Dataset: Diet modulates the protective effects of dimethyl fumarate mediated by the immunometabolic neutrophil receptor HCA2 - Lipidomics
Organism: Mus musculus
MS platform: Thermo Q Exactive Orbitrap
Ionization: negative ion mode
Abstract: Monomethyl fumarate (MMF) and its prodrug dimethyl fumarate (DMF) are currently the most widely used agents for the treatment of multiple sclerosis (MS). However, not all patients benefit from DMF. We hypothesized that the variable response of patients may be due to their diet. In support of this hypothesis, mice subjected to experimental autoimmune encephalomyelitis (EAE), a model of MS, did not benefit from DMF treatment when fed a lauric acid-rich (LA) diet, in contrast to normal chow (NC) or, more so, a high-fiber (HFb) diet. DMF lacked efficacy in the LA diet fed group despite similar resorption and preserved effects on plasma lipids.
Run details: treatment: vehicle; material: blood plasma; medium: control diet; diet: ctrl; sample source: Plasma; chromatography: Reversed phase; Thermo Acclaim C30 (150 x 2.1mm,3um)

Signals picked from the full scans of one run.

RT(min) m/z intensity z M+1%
1.20 1441.7940 1.8e6 1 71
1.20 1529.8456 1.7e6 1 78
1.20 1485.8202 1.6e6 1 79
1.20 1397.7674 1.6e6 1 66
1.20 1617.8967 1.5e6 1 69
1.20 1353.7417 1.4e6 1 67
1.20 1574.8749 1.1e6 - -
1.20 1309.7154 9.5e5 1 78
1.28 812.3929 8.1e5 - -
1.31 269.0872 2.6e6 1 8
1.31 321.0429 1.2e6 1 16
1.31 576.5642 1.0e6 - -
1.31 810.3961 9.4e5 - -
1.31 824.3739 8.7e5 - -
1.31 828.3675 7.9e5 - -
1.40 398.1005 1.2e6 1 20
1.44 343.9946 2.3e6 1 11
1.44 514.2839 1.9e6 1 27
1.49 329.0303 1.5e6 1 12
1.56 407.2800 2.4e6 1 25
1.56 329.2330 8.1e5 1 25
1.59 497.1671 9.2e5 1 25
1.65 329.0466 2.4e6 1 9
1.70 501.3221 1.0e6 1 34
1.96 265.1478 1.9e6 1 13
2.01 297.1528 1.0e6 1 18
2.17 586.3150 1.7e6 1 29
2.21 309.1738 1.1e6 1 14
2.21 526.2937 8.6e5 1 28
2.26 311.1683 4.1e6 1 17
2.26 562.3146 3.0e6 1 27
2.26 502.2936 1.1e6 1 33
2.31 512.2988 2.1e6 1 31
2.33 619.2883 9.2e6 1 33
2.33 391.2849 2.2e6 1 27
2.33 353.1998 1.2e6 1 14
2.38 595.2883 1.6e6 1 26
2.38 455.3159 1.2e6 1 34
2.44 612.3298 5.1e7 1 34
2.44 552.3087 3.6e7 1 33
2.44 538.3140 9.6e6 1 29
2.44 478.2928 3.0e6 - -
2.44 1179.6612 2.6e6 1 56
2.44 327.2322 2.1e6 - -
2.44 680.3174 1.4e6 1 31
2.44 1105.6458 1.3e6 - -
2.44 656.3562 1.3e6 1 32
2.44 397.2256 9.6e5 - -
2.49 1155.6610 5.0e6 1 63
2.49 556.3241 1.2e6 - -
2.49 1081.6455 9.0e5 - -
2.54 1131.6610 1.1e7 1 70
2.54 524.2771 7.2e6 1 27
2.54 582.2823 4.0e6 1 32
2.54 632.3555 2.3e6 1 24
2.54 1674.9913 1.8e6 - -
2.54 656.3183 1.1e6 - -
2.54 602.3454 9.3e5 - -
2.54 1057.6453 8.0e5 - -
2.59 588.3296 1.1e8 1 33
2.59 528.3084 6.0e7 1 32
2.59 303.2321 4.3e6 1 23
2.59 325.1833 4.0e6 1 19
2.59 1650.9901 2.7e6 1 101
2.59 1718.9845 1.1e6 - -
2.63 1107.6611 2.4e7 1 64
2.63 1626.9898 5.2e6 1 110
2.63 608.3557 4.8e6 1 25
2.63 578.3448 2.4e6 1 25
2.63 1175.6473 1.5e6 1 55
2.63 1694.9849 1.2e6 1 77
2.63 844.5149 8.2e5 - -
2.66 564.3295 2.7e8 1 30
2.66 504.3085 1.3e8 1 30
2.66 1083.6610 4.1e7 1 67
2.66 279.2321 9.9e6 1 21
2.66 1602.9897 9.1e6 1 81
2.66 500.2772 8.4e6 1 28
2.66 558.2826 5.1e6 1 25
2.66 526.3135 2.8e6 1 21
2.66 1019.6096 2.3e6 1 50
2.66 2122.3153 2.2e6 1 95
2.66 2146.3160 1.5e6 1 150
2.66 633.3206 8.8e5 - -
2.69 666.0584 3.1e6 1 41
2.69 1151.6469 2.9e6 1 46
2.69 1670.9814 1.6e6 1 70
2.72 995.6093 2.5e6 1 55
2.72 1219.6326 9.0e5 1 52
2.75 476.2769 1.2e7 1 28
2.75 534.2824 5.9e6 1 28
2.75 632.3170 2.1e6 - -
2.77 571.2875 1.1e6 1 34
2.83 552.3294 1.1e6 1 37
2.87 1059.6613 1.4e6 1 63
2.91 590.3454 1.8e7 1 33
2.91 530.3242 1.3e7 1 30
2.91 614.3453 3.5e6 1 35
2.91 1085.6767 3.5e6 1 58
2.91 1171.6351 9.6e5 - -
2.91 1581.0049 8.7e5 1 45
2.91 305.2477 8.0e5 - -
2.96 339.1989 3.4e6 1 22
2.96 554.3239 2.3e6 1 41
2.96 608.3169 2.3e6 - -
3.11 540.3294 3.7e8 1 27
3.11 480.3083 1.3e8 1 25
3.11 1035.6615 7.8e7 1 51
3.11 1530.9912 1.8e7 1 76
3.11 2026.3179 6.4e6 1 109
3.11 584.3555 4.0e6 1 27
3.11 1103.6482 3.4e6 1 46
3.11 2094.3031 2.4e6 1 79
3.11 1598.9781 2.1e6 1 103
3.11 256.2356 1.4e6 - -
3.11 1079.6854 1.4e6 1 42
3.11 2052.3309 1.1e6 1 134
3.11 1049.6766 9.7e5 - -
3.11 609.3206 9.1e5 - -
3.11 530.3013 8.7e5 - -
3.15 255.2324 4.7e6 - -
3.15 554.3444 2.8e6 1 49
3.15 540.2951 1.7e6 - -
3.19 1557.0064 4.8e6 1 60
3.19 947.6085 2.2e6 1 76
3.19 616.3607 1.5e6 - -
3.19 1564.0502 1.1e6 - -
3.23 1061.6768 1.6e7 1 54
3.23 452.2771 1.2e7 1 22
3.23 1068.7201 3.8e6 1 59
3.26 566.3450 1.2e8 1 30
3.26 506.3238 6.3e7 1 26
3.26 573.3888 2.5e7 1 30
3.26 513.3675 1.4e7 1 31
3.26 1087.6924 1.0e7 1 62
3.26 510.2822 6.5e6 1 33
3.26 281.2477 5.0e6 1 19
3.26 1094.7361 4.2e6 1 53
3.26 1583.0221 2.7e6 1 80
3.26 973.6248 2.1e6 1 51
3.26 1129.6644 1.4e6 - -
3.26 610.3711 1.4e6 - -
3.26 572.3822 1.3e6 - -
3.26 288.2918 1.3e6 - -
3.26 1616.0814 1.0e6 - -
3.26 580.3606 8.2e5 1 40
3.30 1609.0355 2.2e6 - -
3.30 634.3328 2.2e6 1 33
3.30 1155.6794 1.5e6 1 73
3.34 485.3368 6.3e6 1 25
3.34 478.2929 6.2e6 1 29
3.34 543.3403 3.6e6 1 21
3.34 1006.6845 1.1e6 1 65
3.34 473.2813 1.0e6 - -
3.34 999.6407 8.5e5 - -
3.39 536.2984 2.6e6 1 37
3.48 592.3613 3.0e6 1 32
3.48 655.4210 2.6e6 1 44
3.48 532.3400 2.0e6 1 31
3.58 466.3296 2.2e6 1 24
3.58 526.3508 2.0e6 1 27
3.62 554.3457 6.1e6 1 29
3.62 494.3247 2.6e6 1 26
3.67 660.1675 2.3e6 1 41
3.67 570.1717 1.6e6 1 41
3.72 492.3457 1.1e6 1 27
3.72 552.3670 9.4e5 1 32
3.72 602.1618 9.0e5 1 38
3.76 599.3200 6.7e6 1 29
3.88 1295.6861 8.5e5 1 79
3.97 1227.6981 2.4e6 1 64
3.97 1751.0606 1.4e6 1 99
3.97 568.4082 1.0e6 1 33
3.99 568.3612 2.6e8 1 30
3.99 508.3399 1.4e8 1 29
3.99 1091.7244 4.4e7 1 62
3.99 1615.0853 1.1e7 1 107
3.99 283.2636 1.1e7 1 18
3.99 1159.7118 6.0e6 1 62
3.99 2138.4423 4.1e6 1 133
3.99 1683.0741 3.7e6 1 92
3.99 2206.4294 2.8e6 1 115
3.99 612.3875 2.5e6 1 39
3.99 2661.7895 1.6e6 1 125
3.99 2729.7768 1.3e6 1 149
3.99 2274.4146 1.1e6 1 117
3.99 558.3319 8.7e5 1 49
4.04 538.3142 9.4e6 1 28
4.04 636.3488 4.0e6 1 40
4.04 534.3556 2.7e6 1 31
4.04 1117.7395 1.0e6 1 61
4.04 1061.6781 8.3e5 1 44
4.07 480.3088 1.7e7 1 25
4.07 594.3768 4.1e6 1 29
4.07 1003.6725 3.0e6 1 67
4.07 1527.0319 9.1e5 1 81
4.12 704.3368 1.3e6 - -
4.38 582.3800 2.1e6 1 31
4.38 522.3582 1.5e6 1 30
4.68 655.4241 9.2e5 1 45
4.82 596.3959 9.3e5 1 33
5.02 465.3045 4.7e7 1 31
5.02 533.2920 3.5e6 1 32
5.02 953.5992 1.8e6 1 53
5.02 601.2798 1.3e6 1 37
5.02 669.2676 9.9e5 1 30
5.02 577.3183 9.1e5 1 37
5.02 550.2825 8.5e5 1 39
5.22 915.6015 3.5e6 1 61
5.22 961.6073 8.6e5 1 62
5.32 479.3210 3.0e6 1 33
5.68 493.3365 2.2e6 1 32
5.78 736.5205 6.7e6 1 50
5.78 762.5360 8.8e5 1 41
5.80 343.9949 1.1e6 1 10
5.80 283.2643 8.1e5 1 16
5.85 590.4467 1.0e6 1 32
5.85 383.1896 8.7e5 1 24
6.05 602.4478 1.1e6 1 36
6.11 560.4367 8.1e5 1 34
6.27 604.4630 1.7e6 1 35
6.50 574.4519 3.5e6 1 37
6.69 618.4783 1.3e6 1 41
6.85 621.4377 1.1e6 1 38
6.90 719.5346 1.3e6 1 44
6.94 822.5294 1.2e6 1 54
7.00 824.5445 6.5e6 1 51
7.00 764.5505 1.5e6 1 49
7.00 892.5319 8.0e5 1 52
7.04 1370.7775 8.7e6 1 76
7.04 1438.7650 1.4e6 1 73
7.04 915.5987 8.3e5 1 62
7.07 848.5445 6.0e6 1 52
7.07 898.5600 4.1e6 1 56
7.07 857.5179 1.4e6 1 48
7.07 618.4766 1.2e6 1 37
7.12 745.5503 1.2e7 1 46
7.12 685.5286 4.6e6 1 40
7.12 881.5232 1.5e6 1 43
7.16 813.5379 1.6e6 - -
7.27 798.5293 1.6e6 1 49
7.39 874.5608 1.3e7 1 53
7.39 588.4665 3.1e6 1 38
7.39 942.5480 1.6e6 1 51
7.39 652.4560 1.1e6 1 36
7.39 1010.5356 1.0e6 1 57
7.39 814.5408 9.0e5 1 56
7.44 892.5321 1.2e6 1 54
7.44 960.5194 8.1e5 1 50
7.49 774.5293 5.3e6 1 44
7.49 714.5082 8.7e5 1 49
7.53 881.5191 3.9e6 1 54
7.60 1004.5062 8.9e5 1 64
7.65 800.5447 3.0e7 1 48
7.65 733.5499 6.2e6 1 46
7.65 740.5235 4.1e6 1 47
7.65 673.5286 2.8e6 1 39
7.65 868.5316 2.4e6 1 50
7.65 836.5446 1.9e6 1 48
7.65 936.5194 1.5e6 1 56
7.70 850.5603 4.6e7 1 51
7.70 918.5477 3.8e6 1 56
7.70 790.5397 3.7e6 1 49
7.70 986.5348 1.9e6 1 48
7.70 1606.1029 1.2e6 1 118
7.70 1054.5220 1.0e6 1 50
7.70 1674.0923 8.6e5 1 111
7.70 1656.1221 8.5e5 1 121
7.70 786.5074 8.1e5 1 46
7.77 732.5630 3.4e6 - -
7.77 778.5680 1.4e6 1 52
7.77 862.5610 1.2e6 1 52
7.81 824.5450 1.5e7 1 51
7.81 764.5232 1.7e6 1 49
7.81 1663.0789 1.0e6 1 96
7.81 892.5317 1.0e6 - -
7.86 857.5184 9.2e7 1 51
7.86 925.5059 5.7e6 1 51
7.86 763.5605 2.3e6 1 52
7.86 993.4935 2.1e6 1 53
7.86 1716.0414 1.4e6 1 114
7.86 1061.4811 9.6e5 1 50
7.86 1613.0606 8.5e5 1 100
7.90 1639.0784 3.0e6 1 97
7.90 1707.0641 1.4e6 1 92
7.95 826.5609 1.0e8 1 50
7.95 766.5392 1.1e7 1 50
7.95 894.5478 5.3e6 1 52
7.95 1608.1184 3.6e6 1 95
7.95 1676.1070 2.1e6 1 87
7.95 962.5352 2.0e6 1 57
7.95 1665.0931 1.6e6 1 93
7.95 1744.0906 1.2e6 1 90
7.95 847.5972 9.8e5 1 49
7.95 840.5747 8.5e5 1 63
7.95 870.5859 8.1e5 1 49
8.00 883.5342 3.2e7 1 52
8.00 812.5456 3.0e6 1 50
8.00 951.5215 2.0e6 1 58
8.00 762.5074 1.4e6 1 53
8.00 1030.5232 9.1e5 1 56
8.06 833.5190 2.8e7 1 47
8.06 901.5068 2.0e6 1 50
8.06 1615.0773 1.0e6 1 90
8.11 716.5689 9.2e5 1 44
8.11 969.4939 8.0e5 1 50
8.16 838.5612 2.1e6 1 52
8.16 1474.8422 1.8e6 1 78
8.22 859.5348 1.1e7 1 49
8.22 820.5146 8.1e6 1 50
8.22 927.5231 1.2e6 1 52
8.22 888.5017 1.0e6 - -
8.26 788.5458 9.0e6 1 47
8.26 738.5090 3.0e6 1 44
8.26 1173.7616 2.0e6 1 75
8.26 728.5244 1.5e6 1 45
8.33 1175.7763 7.0e6 1 75
8.33 986.5348 2.3e6 1 53
8.33 846.5298 1.9e6 1 54
8.33 1054.5229 9.0e5 1 51
8.38 918.5479 7.7e6 1 54
8.38 1724.1065 3.8e6 1 101
8.38 814.5609 3.7e6 1 64
8.38 1792.0949 1.3e6 - -
8.38 1727.1183 9.9e5 - -
8.42 850.5611 3.9e8 1 52
8.42 747.5662 9.2e7 1 45
8.42 790.5392 3.9e7 1 49
8.42 687.5445 3.4e7 1 42
8.42 1656.1210 2.8e7 1 103
8.42 1553.1253 1.4e7 1 96
8.42 864.5753 4.1e6 1 57
8.42 2461.6690 4.1e6 1 150
8.42 2358.6779 3.2e6 1 148
8.42 1621.1143 2.5e6 1 86
8.42 894.5866 2.1e6 1 59
8.42 1450.1313 2.0e6 1 76
8.42 829.5676 2.0e6 1 31
8.42 2256.6888 1.3e6 - -
8.42 2426.6642 1.1e6 1 131
8.42 851.6311 1.0e6 - -
8.42 2529.6574 9.7e5 1 196
8.42 840.5326 9.6e5 1 59
8.42 761.5831 8.9e5 1 44
8.46 714.5533 1.1e6 1 28
8.52 1682.1345 5.7e6 1 96
8.52 750.5293 1.8e6 1 48
8.52 1579.1426 1.7e6 1 105
8.52 2488.6906 1.5e6 1 76
8.58 876.5762 6.5e7 1 54
8.58 796.5136 6.9e6 1 46
8.58 816.5550 5.3e6 1 49
8.58 1589.1971 1.8e6 - -
8.58 1750.1203 1.4e6 1 92
8.58 1708.1533 1.1e6 - -
8.63 782.6385 3.3e7 1 48
8.63 722.6168 8.5e6 1 43
8.63 944.5637 2.9e6 1 66
8.63 850.6247 2.3e6 - -
8.63 781.6322 1.5e6 - -
8.63 885.5495 1.4e6 1 58
8.63 1614.2131 1.3e6 1 91
8.63 849.6145 1.1e6 - -
8.63 1399.8136 1.0e6 - -
8.68 822.5300 5.5e6 1 52
8.68 753.5422 2.0e6 1 47
8.68 836.5816 1.8e6 1 51
8.74 776.5452 1.6e7 1 44
8.74 871.5343 5.3e6 1 53
8.74 773.5815 3.3e6 1 46
8.74 716.5238 3.0e6 1 40
8.74 1564.1980 1.4e6 1 92
8.74 962.5362 1.3e6 1 48
8.74 1744.0927 1.3e6 1 91
8.74 713.5604 8.7e5 - -
8.80 762.5082 2.1e7 1 49
8.80 894.5476 7.5e6 1 52
8.80 1676.1077 4.4e6 1 101
8.80 1544.0672 3.3e6 1 97
8.80 870.5864 3.2e6 1 51
8.80 2458.6600 2.6e6 1 66
8.80 902.5916 2.0e6 1 57
8.80 1559.1074 1.9e6 - -
8.80 1632.1124 1.5e6 1 109
8.86 826.5612 5.4e8 1 50
8.86 766.5391 6.9e7 1 45
8.86 1608.1195 5.3e7 1 100
8.86 2389.6703 9.0e6 1 141
8.86 840.5752 5.5e6 1 52
8.86 772.5137 2.6e6 1 42
8.86 816.5313 1.5e6 1 28
8.86 767.4856 1.1e6 - -
8.90 740.5469 3.8e7 1 40
8.90 1634.1340 1.6e7 1 103
8.90 788.5237 5.1e6 1 53
8.90 2415.6842 3.3e6 1 149
8.90 698.5577 2.8e6 1 52
8.90 739.5403 2.4e6 - -
8.90 1702.1216 1.5e6 - -
8.90 2484.6721 1.1e6 1 73
